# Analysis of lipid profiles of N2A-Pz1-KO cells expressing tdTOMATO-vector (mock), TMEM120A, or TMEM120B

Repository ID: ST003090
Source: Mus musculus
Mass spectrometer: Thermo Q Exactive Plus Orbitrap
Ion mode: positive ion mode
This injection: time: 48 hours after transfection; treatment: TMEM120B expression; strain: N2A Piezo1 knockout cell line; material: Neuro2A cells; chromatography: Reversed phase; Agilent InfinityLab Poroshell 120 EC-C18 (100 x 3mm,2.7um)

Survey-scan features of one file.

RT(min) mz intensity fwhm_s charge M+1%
13.70 560.5005 3.4e5 10 - -
13.70 764.6143 1.7e5 5 - -
13.71 820.3323 1.8e5 2 - -
13.72 1194.8156 4.9e5 11 1 67
13.72 835.6869 4.1e5 6 - -
13.72 664.5264 3.3e5 10 1 44
13.72 625.6230 2.4e5 11 - -
13.73 819.6076 5.3e5 11 - -
13.73 495.4397 3.0e5 9 - -
13.73 849.6957 2.8e5 9 - -
13.73 875.3043 2.8e5 8 - -
13.73 640.6415 2.5e5 5 - -
13.73 760.8658 2.2e5 7 - -
13.73 823.6037 1.8e5 10 - -
13.74 785.0829 7.1e5 9 - -
13.74 1164.8720 2.7e5 10 - -
13.74 639.6389 2.7e5 14 - -
13.75 874.7066 4.0e5 12 - -
13.75 759.9180 2.8e5 7 1 67
13.75 779.5978 2.5e5 11 - -
13.75 561.5034 1.8e5 9 - -
13.75 536.1645 1.5e5 4 - -
13.76 848.6904 7.5e5 10 - -
13.76 801.3253 4.0e5 10 - -
13.76 765.5990 2.4e5 13 - -
13.76 388.3412 1.7e5 14 - -
13.76 750.5916 3.8e5 9 - -
13.76 1164.3706 3.1e5 6 1 76
13.76 420.3179 2.2e5 6 - -
13.76 756.5888 2.2e5 17 - -
13.76 708.5798 2.2e5 14 - -
13.76 463.3449 2.1e5 5 - -
13.77 790.6104 8.3e5 10 1 18
13.77 888.7219 8.0e5 9 1 33
13.77 823.6491 4.4e5 9 - -
13.77 728.5476 4.3e5 6 - -
13.77 797.5889 3.9e5 10 - -
13.77 813.6077 3.4e5 9 - -
13.77 797.6132 2.4e5 6 - -
13.77 500.3701 2.2e5 5 - -
13.78 764.3134 3.2e5 9 - -
13.78 786.3155 2.7e5 7 - -
13.78 691.5461 2.2e5 19 - -
13.78 449.3293 1.6e5 5 - -
13.79 362.2245 3.5e5 9 - -
13.79 360.1796 3.2e5 12 - -
13.79 933.2595 2.8e5 13 - -
13.80 309.2263 2.0e5 12 - -
13.80 858.2774 1.8e5 5 - -
13.81 564.5341 4.5e5 10 1 55
13.81 690.5414 4.4e5 13 - -
13.81 949.2824 3.9e5 11 - -
13.81 799.2595 3.8e5 12 - -
13.81 759.6296 3.6e5 7 - -
13.81 613.1803 2.9e5 9 - -
13.81 760.9671 2.0e5 10 - -
13.81 704.5481 1.9e5 4 - -
13.82 745.6205 7.0e5 9 - -
13.82 798.0919 3.9e5 7 - -
13.82 861.6174 3.7e5 6 - -
13.82 704.5776 3.0e5 7 - -
13.82 861.6676 2.9e5 18 - -
13.83 873.7039 6.5e5 11 - -
13.83 778.5931 5.3e5 12 - -
13.83 785.2909 2.2e5 4 - -
13.84 860.6153 5.2e5 9 - -
13.84 791.3415 2.5e5 16 - -
13.84 366.2629 2.0e5 3 - -
13.84 780.5733 1.6e5 7 - -
13.85 462.3417 5.0e5 15 - -
13.85 782.6042 3.2e5 11 - -
13.85 724.6006 2.3e5 11 - -
13.85 773.6137 2.2e5 6 - -
13.85 805.6119 1.8e5 11 - -
13.85 833.5849 1.7e5 8 - -
13.86 838.6218 7.6e5 9 - -
13.86 864.6312 5.9e5 14 - -
13.86 808.6414 5.1e5 11 1 61
13.86 806.3603 4.4e5 15 - -
13.86 747.5612 3.4e5 4 - -
13.86 950.2846 2.3e5 3 - -
13.86 372.3181 1.8e5 5 - -
13.86 845.6720 1.7e5 7 - -
13.86 492.4036 1.5e5 6 - -
13.87 932.2561 8.3e5 8 - -
13.87 776.5570 5.2e5 11 1 55
13.87 821.7094 3.4e5 6 1 65
13.87 848.6349 3.4e5 8 1 57
13.87 379.2512 2.8e5 13 - -
13.87 771.6348 2.0e5 5 - -
13.87 478.3883 1.9e5 7 - -
13.88 771.5608 6.5e5 6 - -
13.88 807.6944 2.5e5 5 - -
13.88 521.4556 2.0e5 6 - -
13.88 828.6105 1.8e5 5 - -
13.89 552.5343 3.7e5 6 - -
13.89 814.5336 3.5e5 10 - -
13.89 865.6342 3.2e5 15 - -
13.89 603.5335 1.8e5 4 - -
13.89 832.6420 1.6e5 4 - -
13.89 383.2032 1.5e5 5 - -
13.89 871.6588 1.3e5 4 - -
13.89 789.3345 8.2e5 9 - -
13.89 448.3261 4.9e5 17 - -
13.89 790.6296 3.0e5 10 - -
13.89 834.6557 2.8e5 13 - -
13.89 304.2477 8.6e4 5 - -
13.90 538.5380 3.8e5 9 - -
13.91 786.3155 3.9e5 3 - -
13.91 765.0869 3.3e5 5 - -
13.91 870.6206 2.3e5 3 - -
13.91 550.6278 1.6e5 5 - -
13.92 833.7084 3.9e5 3 - -
13.92 858.5973 1.7e5 3 - -
13.92 627.5340 1.5e5 6 - -
13.92 332.1486 1.2e5 4 - -
13.93 847.7250 6.6e5 9 1 57
13.93 804.6102 2.6e5 18 - -
13.93 420.4040 1.3e5 2 - -
13.93 584.5141 1.1e5 5 - -
13.94 815.6246 4.4e5 7 - -
13.94 778.0952 3.5e5 5 - -
13.94 822.5989 2.6e5 4 - -
13.95 921.3544 6.4e5 9 - -
13.95 884.2819 2.6e5 7 - -
13.95 834.7121 2.4e5 9 - -
13.95 898.2495 2.0e5 9 - -
13.95 366.2633 1.7e5 5 - -
13.96 818.5683 3.0e5 13 1 70
13.96 774.3156 2.9e5 5 - -
13.96 797.6515 2.0e5 5 - -
13.96 838.5571 1.5e5 5 - -
13.96 544.4925 1.5e5 6 - -
13.96 869.6719 1.7e5 6 - -
13.96 745.9552 1.5e5 7 - -
13.97 527.5414 5.3e5 8 - -
13.97 547.5165 3.2e5 7 - -
13.97 613.6427 3.1e5 4 - -
13.98 660.5400 4.8e5 9 1 40
13.98 583.5286 2.4e5 12 - -
13.98 849.7319 1.7e5 5 - -
13.98 922.3582 1.5e5 4 - -
13.99 678.5420 8.0e5 12 1 42
13.99 765.6088 7.5e5 10 - -
13.99 626.6550 6.9e5 7 1 39
13.99 612.6393 4.5e5 6 - -
13.99 583.5119 4.3e5 10 - -
13.99 804.6572 1.8e5 3 - -
13.99 591.9462 1.5e5 4 - -
14.00 684.2017 7.7e5 11 1 67
14.00 863.3036 4.8e5 9 - -
14.00 824.6142 2.5e5 11 - -
14.00 873.6756 1.1e5 5 - -
14.01 844.6383 5.1e5 11 - -
14.01 529.4609 2.6e5 10 - -
14.01 849.7035 1.3e5 3 - -
14.01 380.2787 1.1e5 4 - -
14.02 798.6259 6.6e5 8 - -
14.02 481.5084 5.0e5 10 - -
14.02 452.4818 2.8e5 9 - -
14.02 485.4541 2.2e5 10 - -
14.02 716.5573 2.0e5 11 - -
14.02 816.5726 1.6e5 5 - -
14.02 862.6308 6.3e5 11 - -
14.02 816.5494 3.6e5 10 - -
14.02 779.1026 3.5e5 7 - -
14.02 784.6202 3.2e5 17 - -
14.02 850.6514 2.7e5 18 - -
14.02 905.3512 2.5e5 11 - -
14.02 781.6163 2.0e5 9 - -
14.03 1149.7968 1.6e5 8 - -
14.03 792.6093 1.4e5 4 - -
14.03 747.2525 1.2e5 4 - -
14.04 888.3251 4.6e5 8 - -
14.04 787.1000 2.3e5 3 - -
14.04 414.3933 2.1e5 7 - -
14.04 920.6358 1.5e5 4 - -
14.05 756.6336 6.2e5 12 1 45
14.05 845.6420 3.0e5 10 - -
14.05 312.3334 2.2e5 10 - -
14.06 721.5568 4.6e5 8 - -
14.06 827.6337 3.1e5 15 - -
14.06 549.5424 2.5e5 8 - -
14.06 872.6713 1.4e5 5 - -
14.06 789.3188 1.3e5 3 - -
14.07 484.4506 4.9e5 10 - -
14.07 890.7384 4.4e5 10 - -
14.07 792.1089 2.8e5 9 - -
14.07 683.4884 2.6e5 7 - -
14.07 482.5118 1.6e5 10 - -
14.07 779.5919 1.4e5 12 - -
14.07 732.6066 1.3e5 13 - -
14.08 608.5238 5.2e5 13 1 54
14.08 618.5657 5.1e5 12 - -
14.08 863.6334 3.0e5 16 - -
14.08 780.6100 2.9e5 6 - -
14.08 876.7228 2.5e5 5 - -
14.08 632.5238 2.5e5 11 - -
14.08 707.5671 2.3e5 12 - -
14.08 570.5082 2.0e5 9 - -
